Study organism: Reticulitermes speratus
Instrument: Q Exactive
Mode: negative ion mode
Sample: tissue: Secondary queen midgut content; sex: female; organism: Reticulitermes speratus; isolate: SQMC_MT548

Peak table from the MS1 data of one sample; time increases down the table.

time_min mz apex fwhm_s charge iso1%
58.86 331.9320 1.3e4 24 - -
58.89 331.9783 3.0e4 224 - -
58.89 512.7921 2.4e4 87 - -
58.89 373.9784 2.3e4 50 - -
58.89 621.7288 2.3e4 90 - -
58.89 411.9521 2.0e4 35 - -
58.89 434.8186 1.9e4 59 - -
58.89 235.9184 1.5e4 20 - -
58.89 333.9388 1.5e4 15 - -
58.93 328.9569 2.4e4 59 - -
58.93 323.8998 2.2e4 77 - -
58.93 568.7702 2.0e4 29 - -
58.93 657.7157 1.7e4 35 - -
58.97 556.8392 3.8e4 20 - -
58.97 371.9978 2.9e4 46 - -
58.97 588.8540 2.9e4 42 - -
58.97 653.3135 2.4e4 35 - -
58.97 411.9162 2.1e4 61 - -
58.97 331.8844 2.0e4 13 - -
58.97 728.6954 1.9e4 53 - -
58.97 237.9297 1.9e4 128 - -
58.97 380.9569 1.7e4 72 - -
58.97 344.9451 1.6e4 17 - -
59.00 353.8551 3.9e4 120 - -
59.00 307.8975 3.3e4 85 - -
59.00 662.7112 2.8e4 37 - -
59.00 319.9231 2.8e4 57 - -
59.00 535.2251 2.8e4 24 - -
59.00 450.8664 2.6e4 37 - -
59.00 265.1475 2.2e4 9 - -
59.00 596.1061 1.9e4 18 - -
59.00 614.7142 1.7e4 35 - -
59.04 486.7702 2.3e4 59 - -
59.04 504.7780 1.9e4 27 - -
59.04 549.7472 1.8e4 26 - -
59.08 677.6983 2.5e4 44 - -
59.08 296.9974 2.4e4 220 - -
59.08 420.9849 2.2e4 18 - -
59.08 264.9342 2.0e4 94 - -
59.08 426.8366 1.6e4 16 - -
59.08 233.9462 1.3e4 50 - -
59.08 245.1026 1.3e4 20 - -
59.12 452.7885 2.6e4 29 - -
59.15 364.9093 2.7e4 120 - -
59.15 227.8937 2.7e4 44 - -
59.15 311.9728 2.3e4 55 - -
59.15 295.0430 2.0e4 40 - -
59.15 588.0383 1.9e4 29 - -
59.15 365.8834 1.9e4 28 - -
59.15 332.8825 1.8e4 26 - -
59.15 495.7904 1.8e4 74 - -
59.15 377.8439 1.8e4 31 - -
59.15 262.8578 1.5e4 24 - -
59.15 457.9140 1.4e4 28 - -
59.15 391.8185 1.4e4 11 - -
59.19 532.2873 3.4e4 52 - -
59.19 376.0218 2.7e4 109 - -
59.19 256.9392 2.4e4 24 - -
59.19 509.7955 2.3e4 44 - -
59.19 484.8339 1.8e4 66 - -
59.19 500.1752 1.8e4 18 - -
59.19 326.8459 1.6e4 20 - -
59.23 309.8945 2.3e4 39 - -
59.23 324.9641 1.3e4 15 - -
59.26 416.8453 3.9e4 26 - -
59.26 395.7797 3.8e4 81 - -
59.26 637.7027 3.2e4 72 - -
59.26 382.0583 3.1e4 37 - -
59.26 566.7702 2.0e4 22 - -
59.26 344.9448 1.7e4 13 - -
59.26 343.0445 1.7e4 57 - -
59.26 283.9465 1.3e4 20 - -
59.26 339.9153 1.3e4 18 - -
59.30 317.9650 3.0e4 201 - -
59.30 278.9869 2.0e4 68 - -
59.30 490.7538 1.8e4 13 - -
59.30 381.9996 1.7e4 17 - -
59.30 659.7144 1.7e4 13 - -
59.30 454.9766 1.4e4 27 - -
59.33 617.7110 3.5e4 79 - -
59.33 503.7808 2.5e4 66 - -
59.33 248.9215 2.4e4 37 - -
59.33 497.8848 2.1e4 11 - -
59.33 299.8659 1.8e4 18 - -
59.37 508.9102 3.7e4 46 - -
59.37 437.9888 3.7e4 190 - -
59.37 631.8510 3.6e4 37 - -
59.37 498.1783 2.9e4 57 - -
59.37 308.8570 1.6e4 22 - -
59.41 360.9753 3.9e4 20 - -
59.41 372.0070 2.6e4 27 - -
59.41 430.8950 2.1e4 42 - -
59.41 469.9259 1.9e4 15 - -
59.41 433.0770 1.7e4 13 - -
59.41 333.9393 1.6e4 18 - -
59.41 344.9783 1.5e4 20 - -
59.41 289.9725 1.4e4 26 - -
59.45 342.8241 3.2e4 13 - -
59.45 225.9594 2.1e4 37 - -
59.45 349.9025 1.7e4 15 - -
